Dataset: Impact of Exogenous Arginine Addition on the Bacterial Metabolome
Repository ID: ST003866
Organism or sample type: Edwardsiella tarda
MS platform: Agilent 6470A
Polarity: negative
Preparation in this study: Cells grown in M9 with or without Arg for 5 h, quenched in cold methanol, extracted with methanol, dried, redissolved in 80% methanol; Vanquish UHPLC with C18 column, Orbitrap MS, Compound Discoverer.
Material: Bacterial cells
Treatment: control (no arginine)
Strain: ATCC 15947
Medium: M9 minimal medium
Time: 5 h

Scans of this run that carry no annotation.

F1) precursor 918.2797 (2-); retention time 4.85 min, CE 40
<peaks>
(808.2496 100)
(918.2798 98)
(727.2227 59)
(808.7495 51)
(383.1188 39)
(221.0659 29)
(758.2412 26)
(545.1712 24)
(727.7236 22)
(161.0444 17)
(707.2250 17)
(909.2717 15)
(869.2797 15)
(778.2391 14)
(858.2581 13)
(697.2121 12)
(646.1967 12)
(706.2181 12)
</peaks>

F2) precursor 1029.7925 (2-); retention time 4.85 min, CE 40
<peaks>
(1029.7908 100)
(979.7838 98)
(980.2823 60)
(929.7751 45)
(930.2747 24)
(1020.7852 19)
(182.0212 15)
(980.7793 15)
(383.1187 15)
(221.0659 13)
(970.7793 13)
(819.7455 12)
(1021.2877 11)
(242.0427 10)
(668.1801 9)
(545.1717 8)
(161.0443 8)
(992.2860 8)
</peaks>

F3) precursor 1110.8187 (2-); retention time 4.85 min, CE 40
<peaks>
(1110.8184 100)
(1060.8090 85)
(1061.3116 51)
(1010.8013 33)
(1011.3021 20)
(1101.8115 20)
(1061.8107 14)
(383.1185 14)
(1102.3130 13)
(1051.8032 12)
(221.0657 12)
(182.0212 12)
(545.1708 9)
(242.0426 9)
(992.2871 8)
(668.1794 7)
(900.7698 7)
(1052.3044 6)
</peaks>

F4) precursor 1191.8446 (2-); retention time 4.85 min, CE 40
<peaks>
(1191.8472 100)
(1141.8376 70)
(1142.3284 41)
(1091.8271 28)
(1182.8412 21)
(1183.3292 15)
(383.1187 15)
(1092.3237 14)
(1132.8335 12)
(182.0211 12)
(221.0658 12)
(1142.8011 10)
(545.1709 9)
(1133.3278 8)
(242.0429 7)
(668.1806 6)
(707.2266 6)
(981.8001 5)
</peaks>

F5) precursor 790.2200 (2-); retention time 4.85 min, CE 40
<peaks>
(707.1951 100)
(707.6962 44)
(626.1687 42)
(657.1865 32)
(626.6691 14)
(243.0480 14)
(113.0229 11)
(181.0105 11)
(657.6851 11)
(138.9999 9)
(117.0179 8)
(708.1975 8)
(153.0157 7)
(225.0370 7)
(405.0994 6)
(387.0896 6)
(383.1207 5)
(221.0664 5)
</peaks>

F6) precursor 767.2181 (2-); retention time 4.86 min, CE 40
<peaks>
(707.1951 100)
(657.1864 56)
(626.1684 49)
(707.6954 39)
(243.0487 18)
(657.6874 17)
(626.6694 16)
(113.0231 15)
(576.1596 12)
(181.0111 12)
(138.9998 11)
(218.1254 10)
(607.1771 10)
(117.0180 9)
(405.0997 8)
(708.1956 7)
(153.0156 7)
(225.0378 7)
</peaks>

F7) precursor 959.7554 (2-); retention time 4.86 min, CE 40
<peaks>
(959.7557 100)
(909.7475 96)
(799.7192 72)
(140.0105 57)
(910.2486 46)
(849.7277 44)
(899.7360 32)
(900.7438 30)
(800.2188 28)
(182.0214 26)
(950.7488 24)
(850.2291 21)
(242.0430 21)
(268.0589 18)
(900.2374 17)
(348.0462 17)
(383.1196 14)
(910.7499 13)
</peaks>

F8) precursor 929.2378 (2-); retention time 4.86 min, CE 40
<peaks>
(929.2429 100)
(140.0106 44)
(869.2494 33)
(879.2341 32)
(920.2360 25)
(819.2398 17)
(869.7497 17)
(182.0213 14)
(879.7347 14)
(788.2219 12)
(920.7394 11)
(242.0426 10)
(218.2139 10)
(788.7272 8)
(819.7475 8)
(870.2332 8)
(911.2335 6)
(221.0660 6)
</peaks>

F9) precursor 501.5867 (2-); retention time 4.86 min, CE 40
<peaks>
(134.0459 100)
(111.0187 89)
(78.9578 64)
(217.0843 59)
(261.0745 58)
(501.5847 53)
(110.0345 49)
(211.0002 47)
(217.0474 30)
(742.1018 26)
(694.0641 24)
(303.4337 23)
(96.9683 23)
(303.4683 14)
(130.0787 12)
(90.8836 11)
(616.6119 11)
(759.5181 11)
</peaks>

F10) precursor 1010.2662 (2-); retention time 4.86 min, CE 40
<peaks>
(1010.2683 100)
(140.0105 48)
(950.2761 48)
(950.7709 30)
(1001.2602 30)
(960.2575 26)
(900.2671 24)
(1001.7664 20)
(869.2510 18)
(900.7656 15)
(960.7580 15)
(951.2662 12)
(182.0211 12)
(869.7552 11)
(218.4752 10)
(221.0654 10)
(383.1182 9)
(242.0429 9)
</peaks>

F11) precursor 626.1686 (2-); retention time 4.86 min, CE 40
<peaks>
(99.0074 100)
(565.6702 69)
(515.6625 65)
(576.1597 63)
(113.0230 48)
(101.0230 47)
(484.6443 42)
(626.1689 38)
(526.1523 33)
(566.1717 32)
(383.1194 31)
(117.0180 31)
(221.0658 29)
(576.6638 25)
(545.1514 23)
(141.0180 21)
(89.0230 21)
(243.0478 21)
</peaks>

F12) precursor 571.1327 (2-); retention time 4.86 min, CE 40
<peaks>
(571.1316 100)
(134.0460 79)
(111.0187 19)
(303.4542 16)
(217.8578 14)
(158.9245 13)
(802.4751 13)
(624.9911 12)
(211.0031 11)
(802.3042 11)
(712.4676 11)
(181.1042 10)
(440.5023 10)
(410.3785 10)
(115.9392 9)
(326.6608 9)
(124.3217 9)
(89.0378 8)
</peaks>

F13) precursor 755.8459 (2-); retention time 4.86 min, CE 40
<peaks>
(646.1962 100)
(565.1688 51)
(383.1188 31)
(646.6970 24)
(113.0230 19)
(596.1880 19)
(221.0658 19)
(545.1711 19)
(544.1636 18)
(696.2042 17)
(625.1902 16)
(747.2206 14)
(707.2252 14)
(535.1581 13)
(161.0444 12)
(616.1855 12)
(179.0548 11)
(565.6700 10)
</peaks>

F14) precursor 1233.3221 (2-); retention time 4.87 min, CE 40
<peaks>
(1233.3232 100)
(1183.3123 54)
(182.0213 39)
(1183.8016 34)
(1224.3177 31)
(242.0425 28)
(1224.8248 25)
(1133.3083 20)
(1174.3085 18)
(303.4493 15)
(383.1198 15)
(1133.8146 13)
(1225.3230 12)
(696.8184 10)
(707.2334 10)
(1174.7982 10)
(268.0599 9)
(869.2790 8)
</peaks>

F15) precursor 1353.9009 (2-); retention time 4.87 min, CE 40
<peaks>
(1253.3932 100)
(383.1190 65)
(221.0658 51)
(545.1715 40)
(384.1223 33)
(1303.8827 32)
(546.1750 30)
(1254.3909 23)
(1304.3893 22)
(1335.4006 20)
(547.1751 20)
(707.2253 19)
(1344.8817 19)
(709.2288 17)
(708.2324 16)
(218.1542 15)
(1033.3334 15)
(385.1254 15)
</peaks>

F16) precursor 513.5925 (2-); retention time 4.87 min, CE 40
<peaks>
(134.0460 100)
(111.0187 47)
(217.0837 37)
(261.0740 36)
(78.9578 29)
(211.0006 20)
(513.5930 20)
(217.0476 17)
(96.9683 14)
(419.0495 10)
(346.0551 8)
(766.1118 8)
(174.0411 6)
(473.0833 4)
(107.0349 3)
(305.0181 3)
</peaks>

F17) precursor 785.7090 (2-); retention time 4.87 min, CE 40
<peaks>
(736.7036 100)
(686.6953 62)
(140.0105 52)
(737.2049 40)
(576.6649 29)
(787.2119 26)
(182.0213 20)
(687.1966 20)
(668.1795 19)
(242.0430 18)
(383.1186 16)
(830.2332 15)
(113.0230 13)
(221.0659 13)
(677.6890 12)
(555.6595 11)
(727.6965 11)
(1154.3359 11)
</peaks>

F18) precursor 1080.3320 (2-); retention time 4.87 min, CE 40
<peaks>
(1080.3315 100)
(970.3032 79)
(889.2759 45)
(970.8010 45)
(383.1187 44)
(221.0658 32)
(545.1710 24)
(889.7775 23)
(707.2252 18)
(1020.3108 17)
(920.2950 15)
(1071.3258 15)
(161.0443 15)
(971.2996 13)
(869.2785 13)
(940.2917 10)
(1071.8282 10)
(1021.3150 10)
</peaks>

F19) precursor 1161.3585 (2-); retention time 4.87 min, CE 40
<peaks>
(1161.3588 100)
(1051.3284 57)
(383.1190 37)
(1051.8296 32)
(221.0658 30)
(970.3040 27)
(545.1708 21)
(1152.3491 16)
(707.2258 16)
(970.8006 13)
(161.0443 13)
(1101.3364 12)
(869.2793 10)
(1001.3222 10)
(1110.8195 10)
(1152.8463 10)
(1111.3180 10)
(1052.3290 9)
</peaks>

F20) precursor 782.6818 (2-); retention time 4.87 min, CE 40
<peaks>
(782.6810 100)
(672.6514 78)
(722.6600 50)
(732.6724 49)
(673.1533 47)
(622.6451 42)
(723.1589 38)
(723.6680 32)
(922.1837 27)
(733.1763 26)
(651.6470 26)
(773.6742 24)
(623.1445 21)
(1084.2566 17)
(171.9453 17)
(172.9538 14)
(724.1697 12)
(760.1414 10)
</peaks>

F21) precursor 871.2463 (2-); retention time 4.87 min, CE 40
<peaks>
(788.2219 100)
(707.1955 45)
(788.7226 37)
(738.2141 35)
(707.6951 14)
(738.7194 13)
(243.0482 13)
(181.0108 12)
(405.1000 8)
(221.0659 8)
(383.1200 7)
(225.0374 7)
(657.1913 7)
(387.0909 7)
(153.0159 6)
(138.9997 6)
(789.2225 6)
(567.1567 5)
</peaks>

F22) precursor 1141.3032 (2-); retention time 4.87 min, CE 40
<peaks>
(1141.3060 100)
(1132.3003 49)
(1132.7908 30)
(1091.2968 20)
(242.0429 19)
(182.0213 13)
(1123.2959 11)
(1091.7921 10)
(1133.2736 9)
(1123.7870 9)
(1082.2889 9)
(383.1190 5)
(1072.2749 5)
(221.0661 5)
(881.2450 5)
(1082.7950 5)
(268.0578 5)
(1073.2751 4)
</peaks>

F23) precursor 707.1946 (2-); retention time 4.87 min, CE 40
<peaks>
(657.1871 100)
(707.1943 72)
(607.1788 37)
(657.6881 35)
(99.0075 32)
(576.1594 30)
(626.1683 30)
(243.0481 28)
(113.0230 25)
(181.0107 20)
(128.0340 18)
(117.0181 17)
(153.0159 17)
(139.0000 15)
(101.0231 15)
(221.0658 14)
(225.0373 14)
(387.0906 13)
</peaks>

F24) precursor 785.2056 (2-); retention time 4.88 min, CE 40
<peaks>
(707.1959 100)
(626.1672 39)
(243.0479 37)
(707.6979 33)
(181.0101 33)
(113.0229 29)
(225.0374 23)
(387.0912 22)
(675.1692 21)
(405.0990 21)
(657.1866 21)
(674.6617 17)
(1535.4424 16)
(139.0002 15)
(1415.4109 14)
(785.1992 13)
(1315.3845 13)
(153.0159 13)
</peaks>

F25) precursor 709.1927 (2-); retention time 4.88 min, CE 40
<peaks>
(626.1682 100)
(545.1420 51)
(626.6692 43)
(576.1597 32)
(99.0075 31)
(243.0484 17)
(181.0108 16)
(113.0229 16)
(658.6912 12)
(405.1007 12)
(576.6605 11)
(117.0181 11)
(545.6445 11)
(153.0156 11)
(139.0000 10)
(387.0898 10)
(128.0341 9)
(225.0369 8)
</peaks>

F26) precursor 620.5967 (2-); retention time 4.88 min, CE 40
<peaks>
(128.0340 100)
(620.5959 71)
(134.0457 62)
(146.0445 29)
(170.0384 23)
(111.0185 21)
(129.0372 19)
(102.0548 17)
(96.9683 17)
(211.0007 12)
(602.2313 9)
(99.0075 8)
(233.1109 7)
(232.1080 6)
(303.4405 6)
(328.0432 6)
(158.9243 5)
(535.0713 4)
</peaks>

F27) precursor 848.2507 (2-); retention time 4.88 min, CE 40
<peaks>
(788.2209 100)
(738.2131 61)
(707.1976 43)
(788.7208 40)
(140.0105 27)
(798.2067 22)
(738.7156 20)
(707.6944 17)
(243.0481 14)
(383.1172 13)
(657.1871 12)
(225.0375 11)
(181.0107 11)
(117.0176 10)
(798.7043 10)
(789.2078 10)
(839.2120 9)
(405.1013 9)
</peaks>

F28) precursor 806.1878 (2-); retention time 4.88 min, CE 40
<peaks>
(806.1898 100)
(756.2241 96)
(113.0230 77)
(383.1187 72)
(695.6558 55)
(221.0669 51)
(646.7047 47)
(746.1646 44)
(756.7225 43)
(747.2135 38)
(645.6558 38)
(116.9266 36)
(707.2220 35)
(745.6589 35)
(179.0541 35)
(646.1745 35)
(696.1732 34)
(117.0180 31)
</peaks>

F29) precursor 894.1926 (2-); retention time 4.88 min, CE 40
<peaks>
(894.1949 100)
(844.1869 75)
(794.1776 37)
(844.6908 29)
(140.0105 25)
(794.6746 24)
(303.4464 20)
(695.3588 12)
(938.9392 12)
(517.6728 12)
(268.0573 11)
(282.8822 10)
(169.3093 9)
(136.8030 9)
</peaks>

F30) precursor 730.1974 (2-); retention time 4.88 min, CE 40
<peaks>
(657.1873 100)
(707.1957 81)
(707.6958 51)
(657.6909 44)
(303.4554 34)
(128.0339 34)
(113.0228 25)
(243.0464 24)
(626.1697 23)
(153.0156 21)
(117.0176 20)
(696.5112 19)
(387.0880 19)
(607.1706 18)
(181.0103 17)
(383.1213 17)
(576.1653 14)
(139.0006 13)
</peaks>

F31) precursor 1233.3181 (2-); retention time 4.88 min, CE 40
<peaks>
(1233.3306 100)
(1183.3230 51)
(182.0212 40)
(1183.8038 37)
(1224.3181 29)
(242.0439 21)
(1224.8190 17)
(383.1219 16)
(1174.3101 14)
(221.0663 13)
(1133.3273 13)
(1173.3403 13)
(268.0595 12)
(1133.8091 11)
(2298.8381 9)
(545.1723 9)
(303.4379 8)
(1174.8109 8)
</peaks>

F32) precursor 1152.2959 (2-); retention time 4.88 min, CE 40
<peaks>
(1152.2966 100)
(1102.2875 71)
(182.0214 52)
(1102.7855 40)
(1143.2988 34)
(242.0432 33)
(1143.7892 26)
(1052.2947 23)
(1052.7894 21)
(1093.2926 19)
(1092.2920 18)
(383.1199 17)
(1103.2991 16)
(221.0661 14)
(268.0596 13)
(1144.2994 12)
(1002.2829 11)
(1134.2751 9)
</peaks>

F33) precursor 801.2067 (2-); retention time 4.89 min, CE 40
<peaks>
(718.1865 100)
(782.6785 65)
(117.0178 54)
(303.4492 39)
(783.1758 33)
(672.6570 29)
(733.1691 29)
(695.5125 29)
(718.6842 28)
(668.1758 24)
(139.0000 23)
(732.6660 21)
(723.1758 20)
(637.1579 19)
(723.6626 18)
(1473.5294 17)
(1581.6742 16)
(1085.2509 15)
</peaks>

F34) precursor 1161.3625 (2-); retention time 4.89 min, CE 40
<peaks>
(1161.3495 100)
(1051.3282 39)
(383.1188 32)
(1111.3184 30)
(1110.8201 29)
(1051.8275 26)
(221.0659 24)
(970.3032 21)
(1152.3386 19)
(545.1713 18)
(1060.8091 15)
(1101.8267 13)
(161.0444 13)
(1111.8131 12)
(707.2252 12)
(970.8018 12)
(1061.3105 12)
(1102.3289 11)
</peaks>

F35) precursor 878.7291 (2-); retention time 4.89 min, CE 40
<peaks>
(828.7209 100)
(718.6913 97)
(878.7281 88)
(140.0106 58)
(768.6989 58)
(829.2219 37)
(818.7084 36)
(819.7157 35)
(719.1896 30)
(182.0211 28)
(869.7229 23)
(769.1977 22)
(268.0593 21)
(819.2122 20)
(242.0432 19)
(348.0453 18)
(870.2245 14)
(221.0657 13)
</peaks>

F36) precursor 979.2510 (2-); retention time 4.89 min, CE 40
<peaks>
(979.2518 100)
(140.0105 58)
(970.2457 45)
(970.7440 27)
(929.2427 25)
(182.0213 16)
(929.7451 15)
(242.0426 15)
(961.2440 11)
(920.2346 8)
(1316.3928 8)
(961.7396 7)
(719.1999 6)
(383.1194 6)
(920.7427 6)
(268.0583 5)
(869.2541 5)
(221.0662 5)
</peaks>

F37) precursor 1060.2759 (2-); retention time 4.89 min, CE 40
<peaks>
(1060.2781 100)
(1051.2705 44)
(1051.7739 36)
(1010.2690 27)
(242.0427 22)
(1010.7722 22)
(182.0213 21)
(1052.2728 16)
(1042.2657 11)
(1001.2635 10)
(1042.7725 10)
(1011.2726 10)
(383.1174 8)
(950.2735 8)
(221.0661 8)
(1478.4451 7)
(268.0589 7)
(1001.7592 7)
</peaks>

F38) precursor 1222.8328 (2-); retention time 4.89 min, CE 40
<peaks>
(1222.8185 100)
(1213.3296 75)
(1213.8220 58)
(1214.3190 29)
(242.0429 27)
(1172.3223 23)
(1204.3252 19)
(1204.8168 18)
(182.0211 18)
(1172.8066 15)
(383.1179 12)
(1163.3138 10)
(221.0656 9)
(1112.3291 9)
(268.0588 8)
(1205.3046 8)
(1163.8104 8)
(1173.3048 8)
</peaks>

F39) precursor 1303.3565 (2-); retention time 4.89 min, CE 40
<peaks>
(1303.3562 100)
(1294.3514 63)
(1294.8550 54)
(1285.3440 22)
(1295.3562 21)
(242.0427 16)
(1285.8508 16)
(182.0213 15)
(1253.3472 14)
(1253.8456 10)
(1244.3549 9)
(383.1190 9)
(268.0591 9)
(1244.8459 8)
(1043.3033 7)
(1286.3547 7)
(221.0659 6)
(1234.3256 6)
</peaks>

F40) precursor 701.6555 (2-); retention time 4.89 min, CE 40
<peaks>
(99.0075 100)
(591.6277 35)
(541.6146 27)
(651.6449 27)
(701.6615 22)
(592.1288 17)
(922.1953 16)
(570.6216 14)
(642.6436 14)
(172.9530 13)
(334.0004 12)
(641.6378 12)
(1084.2446 11)
(620.6308 11)
(303.4415 11)
(171.9449 10)
(101.0229 10)
(601.6383 10)
</peaks>

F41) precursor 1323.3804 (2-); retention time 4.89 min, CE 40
<peaks>
(1323.3812 100)
(1272.8707 83)
(1273.3724 63)
(1313.8735 36)
(1314.3708 32)
(1222.8662 31)
(1263.8645 23)
(1273.8750 23)
(1223.3573 23)
(383.1193 21)
(221.0658 20)
(182.0211 16)
(1264.3597 16)
(1314.8809 14)
(545.1726 11)
(1253.8524 10)
(1223.8549 9)
(707.2219 9)
</peaks>

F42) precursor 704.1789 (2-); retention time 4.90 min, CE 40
<peaks>
(181.0107 100)
(99.0073 100)
(243.0483 97)
(1373.3906 89)
(225.0378 88)
(626.1730 75)
(303.4570 68)
(1253.3567 67)
(545.1473 65)
(387.0922 60)
(153.0161 57)
(195.0269 52)
(1153.3311 48)
(405.1021 46)
(113.0230 41)
(303.4213 41)
(383.1165 36)
(139.0001 36)
</peaks>

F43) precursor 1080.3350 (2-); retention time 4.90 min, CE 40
<peaks>
(1080.3257 100)
(970.3035 64)
(383.1189 45)
(970.7999 39)
(889.2764 39)
(221.0659 32)
(1029.7908 26)
(545.1712 25)
(1030.2935 22)
(1071.3143 19)
(889.7773 18)
(707.2253 17)
(161.0443 16)
(979.7836 14)
(971.2961 12)
(1020.8010 12)
(920.2936 12)
(1020.3096 12)
</peaks>

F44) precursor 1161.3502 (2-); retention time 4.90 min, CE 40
<peaks>
(1161.3407 100)
(1110.8192 56)
(1111.3168 47)
(383.1187 31)
(1051.3302 30)
(1060.8088 29)
(1152.3267 23)
(221.0658 23)
(1051.8213 21)
(1061.3103 18)
(1151.8270 18)
(545.1716 17)
(1111.8098 17)
(1101.8184 15)
(1102.3142 14)
(970.3030 14)
(182.0214 13)
(707.2254 12)
</peaks>

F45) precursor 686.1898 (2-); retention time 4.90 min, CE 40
<peaks>
(626.1683 100)
(545.1420 63)
(576.1597 60)
(99.0074 53)
(626.6701 40)
(181.0110 25)
(576.6613 24)
(243.0491 19)
(113.0230 18)
(545.6441 18)
(495.1331 16)
(138.9997 16)
(153.0159 14)
(405.0998 14)
(101.0231 13)
(387.0866 12)
(225.0385 11)
(117.0182 10)
</peaks>

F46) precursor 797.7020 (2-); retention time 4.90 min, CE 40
<peaks>
(637.6656 100)
(747.6956 69)
(140.0107 52)
(687.6748 45)
(797.7033 34)
(113.0230 33)
(638.1664 29)
(715.1825 28)
(737.6802 28)
(665.1691 23)
(242.0431 22)
(182.0215 22)
(748.1857 20)
(688.1756 20)
(268.0590 16)
(738.6947 16)
(221.0664 14)
(634.1539 13)
</peaks>

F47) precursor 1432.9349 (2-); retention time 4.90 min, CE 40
<peaks>
(1351.4056 100)
(1513.4617 92)
(383.1187 54)
(1352.4083 49)
(1514.4592 47)
(545.1721 38)
(707.2247 29)
(221.0660 28)
(869.2783 25)
(1251.3849 16)
(1353.4033 12)
(1031.3258 12)
(1189.3428 12)
(1413.4436 12)
(1515.4467 10)
(263.0771 10)
(1675.5186 8)
(1414.4431 7)
</peaks>

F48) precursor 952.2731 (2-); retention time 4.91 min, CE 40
<peaks>
(869.2482 100)
(869.7501 53)
(788.2223 43)
(819.2417 29)
(788.7241 24)
(181.0111 13)
(383.1178 13)
(243.0478 11)
(221.0662 11)
(819.7389 11)
(387.0903 9)
(225.0375 8)
(405.1015 7)
(738.2130 7)
(870.2586 7)
(901.7715 7)
(153.0165 6)
(545.1750 5)
</peaks>

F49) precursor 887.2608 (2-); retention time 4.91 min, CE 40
<peaks>
(837.2520 100)
(727.2231 77)
(887.2594 70)
(837.7518 45)
(383.1194 42)
(646.1975 34)
(221.0653 29)
(545.1699 26)
(727.7228 25)
(161.0443 19)
(828.2509 19)
(707.2242 18)
(869.2723 17)
(777.2239 16)
(625.1906 14)
(179.0547 13)
(677.2153 13)
(697.2147 12)
</peaks>

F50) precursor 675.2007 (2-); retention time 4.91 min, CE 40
<peaks>
(565.1691 100)
(99.0074 86)
(484.1423 52)
(383.1187 45)
(515.1607 37)
(565.6709 34)
(675.1992 33)
(221.0660 31)
(463.1377 31)
(113.0230 29)
(545.1711 28)
(101.0231 25)
(161.0441 18)
(707.2242 18)
(535.1595 14)
(615.1752 14)
(179.0551 13)
(484.6442 12)
</peaks>

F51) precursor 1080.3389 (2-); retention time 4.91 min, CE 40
<peaks>
(970.3038 100)
(383.1190 87)
(970.8015 78)
(1030.2924 77)
(889.2762 64)
(221.0658 61)
(545.1715 41)
(971.2983 40)
(1071.3140 40)
(1030.7943 39)
(889.7781 38)
(980.2850 38)
(707.2245 30)
(161.0444 29)
(1071.8121 28)
(1021.3007 24)
(869.2779 23)
(920.2963 23)
</peaks>

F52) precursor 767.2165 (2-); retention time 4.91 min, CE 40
<peaks>
(707.1957 100)
(657.1865 63)
(626.1683 58)
(707.6954 39)
(657.6895 18)
(243.0481 18)
(181.0107 17)
(626.6685 17)
(113.0230 14)
(576.1605 14)
(139.0000 11)
(405.1000 11)
(225.0373 11)
(153.0158 10)
(387.0902 9)
(117.0180 9)
(607.1802 9)
(221.0659 8)
</peaks>

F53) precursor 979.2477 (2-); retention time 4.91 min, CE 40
<peaks>
(979.2532 100)
(140.0106 53)
(970.2495 41)
(929.2429 24)
(869.2497 24)
(970.7449 23)
(182.0216 14)
(929.7438 14)
(242.0429 12)
(869.7524 12)
(920.2419 10)
(788.2214 8)
(961.2405 8)
(383.1198 8)
(221.0658 7)
(719.1966 6)
(919.2551 6)
(961.7434 5)
</peaks>

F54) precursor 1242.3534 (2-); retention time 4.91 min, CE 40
<peaks>
(1242.3500 100)
(1191.8489 83)
(1192.3397 72)
(1232.8469 34)
(1141.8405 34)
(1233.3506 32)
(1192.8317 30)
(1142.3313 26)
(383.1189 24)
(1182.8409 23)
(221.0660 21)
(182.0215 18)
(1183.3307 17)
(1233.8419 16)
(545.1711 15)
(1091.8251 13)
(242.0429 11)
(1142.8171 10)
</peaks>

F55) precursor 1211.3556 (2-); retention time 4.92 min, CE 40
<peaks>
(1211.3455 100)
(1091.2916 31)
(1161.3613 25)
(1161.8531 21)
(991.2759 19)
(181.0108 16)
(383.1189 16)
(387.0905 14)
(243.0479 12)
(225.0373 12)
(221.0659 11)
(405.1004 11)
(1193.3267 11)
(1051.3303 10)
(545.1710 9)
(1051.8278 7)
(829.2246 7)
(265.0322 6)
</peaks>

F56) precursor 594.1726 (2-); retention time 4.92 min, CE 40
<peaks>
(99.0075 100)
(484.1423 60)
(383.1188 38)
(221.0658 24)
(545.1717 23)
(101.0231 20)
(382.1111 20)
(113.0230 18)
(484.6439 18)
(454.1324 12)
(161.0444 12)
(403.1160 12)
(463.1375 12)
(89.0231 12)
(807.2424 11)
(119.0337 11)
(869.2801 10)
(707.2261 9)
</peaks>

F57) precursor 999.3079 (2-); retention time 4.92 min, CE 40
<peaks>
(999.2989 100)
(889.2757 85)
(889.7764 52)
(808.2493 48)
(383.1187 48)
(221.0658 38)
(948.7656 27)
(545.1714 26)
(808.7501 23)
(949.2653 22)
(161.0443 20)
(839.2680 20)
(707.2249 20)
(990.2904 19)
(898.7549 16)
(140.0103 16)
(939.7761 14)
(859.2645 14)
</peaks>

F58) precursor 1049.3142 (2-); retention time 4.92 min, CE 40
<peaks>
(999.3053 100)
(1049.3099 97)
(999.8053 65)
(889.2761 49)
(383.1187 49)
(221.0659 37)
(808.2499 29)
(545.1717 29)
(889.7768 28)
(707.2253 24)
(990.2991 21)
(161.0443 18)
(1000.3048 17)
(869.2788 16)
(808.7496 15)
(939.2831 14)
(990.8004 12)
(179.0551 10)
</peaks>

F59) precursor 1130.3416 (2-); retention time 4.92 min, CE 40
<peaks>
(1080.3315 100)
(1130.3428 99)
(1080.8317 80)
(383.1190 56)
(970.3045 47)
(221.0659 41)
(1081.3308 34)
(970.8024 34)
(545.1714 31)
(889.2768 28)
(707.2247 25)
(161.0444 20)
(1071.3253 19)
(1020.3068 17)
(1071.8275 16)
(889.7770 16)
(869.2789 15)
(1121.3370 12)
</peaks>

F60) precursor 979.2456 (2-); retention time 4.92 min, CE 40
<peaks>
(979.2557 100)
(140.0106 46)
(869.2492 42)
(970.2490 41)
(929.2442 25)
(970.7471 24)
(869.7499 23)
(788.2219 16)
(929.7441 16)
(919.2555 13)
(242.0430 13)
(920.2435 11)
(182.0214 10)
(383.1200 10)
(961.2382 10)
(221.0655 9)
(788.7221 8)
(819.2417 8)
</peaks>

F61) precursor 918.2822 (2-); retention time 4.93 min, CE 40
<peaks>
(808.2501 100)
(918.2750 79)
(727.2230 58)
(383.1190 51)
(808.7492 41)
(221.0660 36)
(545.1718 28)
(758.2420 28)
(867.7387 22)
(727.7244 21)
(707.2249 20)
(161.0444 20)
(868.2410 18)
(909.2687 15)
(817.7314 15)
(858.2574 15)
(140.0105 14)
(697.2119 13)
</peaks>

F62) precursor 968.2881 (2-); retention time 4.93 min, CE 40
<peaks>
(918.2790 100)
(968.2881 84)
(808.2499 67)
(918.7794 56)
(383.1190 53)
(221.0660 39)
(727.2225 35)
(808.7502 31)
(545.1716 30)
(909.2732 26)
(707.2250 24)
(161.0444 21)
(858.2581 15)
(727.7247 14)
(869.2782 14)
(959.2815 12)
(778.2402 12)
(179.0551 11)
</peaks>

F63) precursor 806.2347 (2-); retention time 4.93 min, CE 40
<peaks>
(646.1965 100)
(756.2261 100)
(806.2339 58)
(565.1693 56)
(383.1192 46)
(756.7279 41)
(646.6970 37)
(221.0658 34)
(545.1718 31)
(747.2203 29)
(113.0231 28)
(696.2044 25)
(707.2256 23)
(544.1642 22)
(596.1890 20)
(161.0445 20)
(869.2802 15)
(535.1569 14)
</peaks>

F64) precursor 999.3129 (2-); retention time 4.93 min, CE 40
<peaks>
(889.2752 100)
(383.1187 76)
(948.7657 71)
(949.2651 71)
(889.7745 61)
(221.0657 58)
(808.2490 57)
(140.0105 50)
(898.7564 45)
(545.1714 44)
(899.2569 33)
(707.2245 32)
(808.7496 31)
(949.7630 30)
(161.0443 29)
(990.2826 28)
(939.7690 24)
(839.2667 21)
</peaks>

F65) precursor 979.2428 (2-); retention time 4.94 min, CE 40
<peaks>
(979.2563 100)
(869.2487 64)
(140.0105 44)
(970.2488 38)
(869.7473 33)
(929.2438 28)
(919.2555 23)
(788.2225 22)
(970.7482 18)
(819.2394 16)
(929.7420 15)
(182.0213 13)
(383.1189 12)
(242.0427 11)
(243.0481 11)
(181.0105 10)
(221.0660 10)
(919.7571 10)
</peaks>

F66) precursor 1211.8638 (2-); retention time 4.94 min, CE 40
<peaks>
(1211.8788 100)
(1091.2917 82)
(1161.3588 60)
(1161.8539 55)
(991.2755 52)
(181.0106 51)
(383.1187 47)
(387.0903 35)
(221.0656 34)
(243.0480 33)
(405.1004 31)
(1193.3252 30)
(225.0375 28)
(545.1706 26)
(1162.3433 25)
(1092.2957 23)
(1051.3282 21)
(567.1533 19)
</peaks>

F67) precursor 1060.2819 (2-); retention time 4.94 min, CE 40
<peaks>
(1060.2836 100)
(950.2760 57)
(1051.2759 38)
(950.7744 33)
(1010.2686 26)
(869.2499 26)
(1051.7802 23)
(1000.2809 21)
(1010.7693 16)
(383.1177 13)
(242.0427 12)
(221.0653 12)
(182.0217 12)
(243.0479 11)
(1001.2762 11)
(900.2673 11)
(1052.2772 10)
(869.7462 10)
</peaks>

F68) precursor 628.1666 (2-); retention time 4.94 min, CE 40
<peaks>
(545.1428 100)
(99.0075 95)
(464.1159 53)
(577.6659 42)
(695.5794 42)
(181.0100 41)
(303.4398 40)
(243.0479 36)
(495.1370 31)
(139.0000 27)
(496.1461 26)
(225.0372 25)
(101.0226 24)
(205.0703 21)
(241.1505 20)
(501.3824 20)
(527.6534 19)
(353.8695 19)
</peaks>

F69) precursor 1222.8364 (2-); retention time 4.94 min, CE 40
<peaks>
(1222.8494 100)
(1213.3273 46)
(1213.8140 45)
(1112.3225 23)
(1172.3250 22)
(1214.3024 21)
(242.0426 16)
(1204.3206 16)
(182.0215 14)
(1112.8068 14)
(1031.2932 12)
(221.0656 11)
(383.1201 11)
(1163.3179 11)
(1204.8354 10)
(1162.3303 9)
(1172.8226 9)
(268.0597 9)
</peaks>

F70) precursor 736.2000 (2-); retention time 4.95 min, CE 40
<peaks>
(626.1680 100)
(626.6693 52)
(545.1402 43)
(576.1568 25)
(181.0105 23)
(545.6424 19)
(676.1768 19)
(113.0233 16)
(243.0481 14)
(576.6642 14)
(225.0367 14)
(736.2070 12)
(138.9999 11)
(405.1015 11)
(153.0155 10)
(627.1724 10)
(128.0339 10)
(221.0658 10)
</peaks>

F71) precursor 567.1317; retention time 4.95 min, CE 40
<peaks>
(567.1329 100)
(128.0339 62)
(301.0421 39)
(78.9577 37)
(438.0905 31)
(150.0160 29)
(136.0391 21)
(269.0535 16)
(420.0776 14)
(158.9240 12)
(99.0074 12)
(217.8682 11)
(146.0452 10)
(319.0533 10)
(247.0716 9)
(402.9941 9)
(218.1323 8)
(61.9973 8)
</peaks>

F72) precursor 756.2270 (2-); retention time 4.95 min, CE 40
<peaks>
(646.1962 100)
(565.1689 57)
(756.2253 54)
(383.1190 44)
(596.1877 35)
(646.6970 35)
(221.0660 30)
(545.1716 29)
(113.0230 26)
(544.1637 19)
(707.2267 19)
(161.0445 17)
(565.6709 17)
(535.1585 16)
(616.1854 14)
(869.2798 13)
(696.2048 13)
(179.0549 12)
</peaks>

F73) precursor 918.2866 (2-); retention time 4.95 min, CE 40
<peaks>
(808.2494 100)
(867.7377 86)
(868.2404 64)
(383.1190 61)
(727.2220 55)
(817.7298 55)
(808.7461 50)
(140.0105 49)
(221.0658 45)
(818.2318 35)
(545.1719 31)
(758.2422 28)
(767.7209 28)
(707.2239 26)
(161.0443 26)
(909.2595 24)
(727.7229 22)
(868.7424 22)
</peaks>

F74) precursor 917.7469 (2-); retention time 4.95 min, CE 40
<peaks>
(867.7383 100)
(917.7466 79)
(808.2493 63)
(817.7303 56)
(868.2388 42)
(140.0105 40)
(727.2217 37)
(383.1194 32)
(221.0661 30)
(818.2302 24)
(767.7211 24)
(545.1710 23)
(909.2629 18)
(908.7421 18)
(182.0212 18)
(161.0444 18)
(808.7393 17)
(758.2404 17)
</peaks>
